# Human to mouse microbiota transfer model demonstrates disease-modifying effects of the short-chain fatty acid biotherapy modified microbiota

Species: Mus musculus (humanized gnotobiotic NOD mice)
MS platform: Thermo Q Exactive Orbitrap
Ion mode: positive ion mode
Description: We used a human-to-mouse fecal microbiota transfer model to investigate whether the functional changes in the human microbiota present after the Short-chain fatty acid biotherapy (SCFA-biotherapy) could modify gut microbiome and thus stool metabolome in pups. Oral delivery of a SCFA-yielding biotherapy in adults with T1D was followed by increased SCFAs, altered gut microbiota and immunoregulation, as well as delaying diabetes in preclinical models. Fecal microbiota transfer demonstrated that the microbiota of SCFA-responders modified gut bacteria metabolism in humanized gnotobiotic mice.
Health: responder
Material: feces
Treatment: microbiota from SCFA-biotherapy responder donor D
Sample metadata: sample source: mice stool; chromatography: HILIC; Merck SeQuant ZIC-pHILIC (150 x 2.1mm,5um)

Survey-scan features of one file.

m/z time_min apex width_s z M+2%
347.095 10.64 5.9e6 16 1 -
234.099 10.65 1.5e7 23 - -
175.108 10.65 1.1e7 21 - -
262.129 10.68 5.1e6 34 - -
297.145 10.71 1.0e7 16 1 -
343.162 10.71 9.4e6 16 1 -
189.087 10.71 5.6e6 24 1 -
159.077 10.74 5.6e6 18 - -
217.098 10.74 5.6e6 16 - -
182.082 10.76 2.0e7 13 1 -
162.076 10.76 1.0e7 15 1 -
290.124 10.79 6.1e6 27 - -
162.055 10.80 9.8e7 14 1 -
190.050 10.80 2.4e7 15 - -
437.096 10.80 8.7e6 11 1 -
160.097 10.80 5.2e6 35 - -
208.061 10.82 5.1e8 15 1 1
230.043 10.82 7.6e7 15 1 1
453.235 10.85 1.4e7 15 1 -
137.046 10.87 1.1e8 15 1 -
269.089 10.87 8.1e7 15 1 2
218.103 10.87 7.6e6 48 - -
291.071 10.88 2.5e7 16 - -
86.097 10.88 9.4e6 7 - -
152.057 10.90 3.7e7 16 1 -
399.176 10.90 5.1e6 27 - -
339.155 10.91 2.1e7 24 - -
274.141 10.91 5.1e6 26 - -
268.105 10.93 3.0e7 16 - -
182.093 10.93 7.5e6 15 - -
307.141 10.94 1.4e7 15 1 -
198.077 10.97 5.5e6 53 - -
86.097 11.00 1.9e7 7 1 -
301.151 11.00 1.9e7 18 1 -
261.109 11.00 1.3e7 20 1 -
288.108 11.00 9.7e6 27 1 -
258.109 11.00 5.1e6 33 - -
132.102 11.02 2.8e8 17 1 1
118.086 11.02 1.3e8 15 1 -
139.119 11.02 1.1e7 16 - -
375.192 11.05 6.3e6 24 1 -
232.119 11.08 5.2e6 44 - -
183.075 11.09 9.2e6 16 - -
176.092 11.11 5.5e6 20 - -
161.093 11.12 6.0e7 16 - -
173.093 11.12 5.8e6 19 - -
303.155 11.14 9.0e6 16 - -
184.072 11.17 1.0e7 25 - -
273.108 11.17 5.9e6 16 - -
139.051 11.18 1.3e7 20 1 -
130.087 11.18 1.0e7 36 - -
315.158 11.18 5.5e6 10 1 -
289.140 11.20 4.7e7 18 1 2
311.122 11.20 1.7e7 19 1 -
184.064 11.26 1.6e8 14 1 5
219.135 11.26 1.3e8 15 1 1
241.117 11.26 1.1e7 15 1 -
206.046 11.26 9.7e6 15 - -
160.061 11.26 6.7e6 22 1 -
144.102 11.28 5.1e6 16 - -
128.071 11.29 8.8e6 27 - -
191.103 11.31 1.8e7 35 1 -
333.115 11.31 1.1e7 10 1 8
154.050 11.31 8.3e6 15 - -
256.130 11.31 5.7e6 19 - -
104.053 11.34 8.9e6 15 - -
150.059 11.37 3.2e8 14 1 4
133.032 11.37 5.5e7 15 1 5
170.082 11.38 1.1e7 17 1 -
156.073 11.38 6.6e6 13 - -
157.061 11.41 6.8e7 16 1 1
174.113 11.43 3.7e7 16 1 -
187.108 11.49 4.3e7 17 1 -
327.168 11.49 6.8e6 37 1 -
174.077 11.55 8.0e6 16 1 -
188.071 11.58 1.7e7 17 1 -
188.092 11.58 1.7e7 35 - -
290.124 11.58 7.1e6 18 1 -
186.113 11.58 5.3e6 15 - -
205.098 11.60 3.7e7 17 1 2
283.128 11.60 5.4e6 29 - -
258.182 11.61 3.1e7 13 1 -
261.145 11.61 2.5e7 20 1 -
217.118 11.61 8.4e6 18 - -
204.135 11.64 1.3e7 18 1 -
130.050 11.64 1.2e7 15 1 -
218.129 11.64 8.7e6 16 - -
189.124 11.66 2.1e8 14 1 -
162.113 11.66 4.4e7 14 1 -
204.087 11.66 2.5e7 18 - -
244.080 11.66 1.9e7 17 1 -
222.098 11.66 1.4e7 19 1 -
345.178 11.66 1.4e7 16 1 -
200.104 11.66 1.3e7 24 1 -
186.077 11.66 7.1e6 18 - -
259.141 11.76 5.6e6 16 1 -
127.051 11.78 7.2e6 20 - -
341.207 11.83 9.1e6 16 - -
276.156 11.83 6.5e6 17 - -
264.109 11.84 5.4e6 27 1 10
244.093 11.86 2.4e7 17 1 -
112.051 11.87 1.1e7 16 - -
331.162 11.87 5.2e6 27 - -
266.075 11.89 8.3e6 17 1 -
220.082 11.90 1.2e7 17 1 4
184.072 11.90 7.5e6 26 - -
227.114 11.90 5.9e6 17 1 -
175.072 11.92 5.2e6 17 - -
132.113 11.93 2.6e7 69 1 -
281.150 11.93 7.2e6 16 1 -
177.088 11.93 5.2e6 34 - -
173.043 11.98 1.0e7 27 1 -
314.085 11.99 1.3e7 24 1 -
274.093 12.04 2.7e7 21 - -
288.204 12.04 8.4e6 24 - -
260.197 12.10 9.8e6 18 1 -
175.108 12.10 9.7e6 14 - -
242.103 12.10 5.1e6 19 - -
170.093 12.12 1.0e7 16 1 -
246.109 12.16 7.0e6 25 1 -
303.119 12.18 5.2e6 22 1 -
130.087 12.21 9.4e7 16 1 -
388.256 12.25 5.7e6 18 1 -
342.140 12.27 6.3e6 23 - -
347.096 12.27 5.1e6 29 1 -
296.100 12.28 8.8e6 26 - -
245.150 12.33 8.5e6 16 1 -
119.090 12.36 1.4e7 15 1 -
124.100 12.36 9.0e6 17 - -
118.086 12.40 2.5e8 16 - -
218.114 12.42 1.2e7 45 - -
189.124 12.45 3.0e7 15 1 -
241.155 12.45 1.5e7 17 1 -
152.057 12.45 9.7e6 17 - -
232.130 12.45 7.9e6 18 - -
202.072 12.48 1.3e7 16 - -
182.093 12.52 1.9e7 21 1 -
190.108 12.54 3.9e7 22 1 2
202.083 12.55 1.6e7 18 - -
230.114 12.57 9.5e7 18 1 -
116.078 12.60 5.8e6 19 - -
565.156 12.60 5.4e6 21 - -
254.103 12.62 7.9e6 43 1 -
244.130 12.62 7.5e6 20 - -
116.062 12.62 7.2e6 14 - -
231.135 12.65 5.7e6 11 - -
116.082 12.65 5.3e6 14 - -
122.085 12.66 3.4e7 15 - -
322.188 12.66 1.1e7 20 - -
116.071 12.68 9.9e8 16 1 -
229.155 12.68 2.7e8 15 1 1
170.093 12.68 2.0e7 17 - -
284.100 12.68 5.1e6 18 - -
361.172 12.69 2.0e7 25 - -
128.954 12.72 2.4e7 86 - -
116.059 12.72 7.7e6 10 - -
230.078 12.72 6.9e6 15 1 -
116.087 12.72 6.8e6 6 - -
294.182 12.75 6.3e6 19 1 -
288.204 12.77 3.3e7 23 1 -
220.119 12.77 1.2e7 34 - -
299.136 12.77 5.2e6 18 1 15
256.082 12.78 7.5e7 15 1 2
406.102 12.78 1.5e7 63 1 -
411.057 12.78 6.5e6 58 1 -
124.040 12.80 1.5e7 15 - -
158.093 12.80 1.1e7 15 1 -
190.144 12.80 5.9e6 11 1 -
160.097 12.81 1.1e7 24 - -
272.113 12.81 6.2e6 19 - -
198.088 12.83 5.3e6 20 - -
192.087 12.90 5.7e6 24 1 -
260.197 12.92 2.9e7 21 1 -
164.092 12.92 1.7e7 15 1 -
286.090 12.92 7.5e6 20 - -
199.083 12.93 1.9e7 16 1 -
160.134 12.93 1.3e7 14 1 -
264.108 12.95 1.4e7 25 1 -
327.116 12.96 6.4e6 19 - -
163.116 12.98 8.7e6 14 1 -
275.136 12.98 5.5e6 21 - -
328.115 12.99 7.5e6 16 1 -
146.118 13.01 4.2e7 13 1 -
203.103 13.01 5.6e6 20 1 -
162.113 13.02 1.2e8 14 - -
305.135 13.02 1.0e7 19 - -
134.082 13.02 8.7e6 16 1 -
182.082 13.04 1.8e8 16 1 -
136.076 13.04 1.7e7 17 1 -
284.125 13.04 1.2e7 23 1 -
364.199 13.04 7.0e6 17 - -
123.044 13.04 5.9e6 17 1 -
165.055 13.07 2.2e7 18 - -
146.082 13.07 2.0e7 21 1 -
231.146 13.09 1.4e7 15 - -
247.129 13.15 9.7e6 36 1 -
166.054 13.21 3.1e7 16 1 4
276.120 13.21 2.9e7 22 1 -
274.188 13.21 5.9e6 16 1 -
175.108 13.28 1.3e7 19 1 -
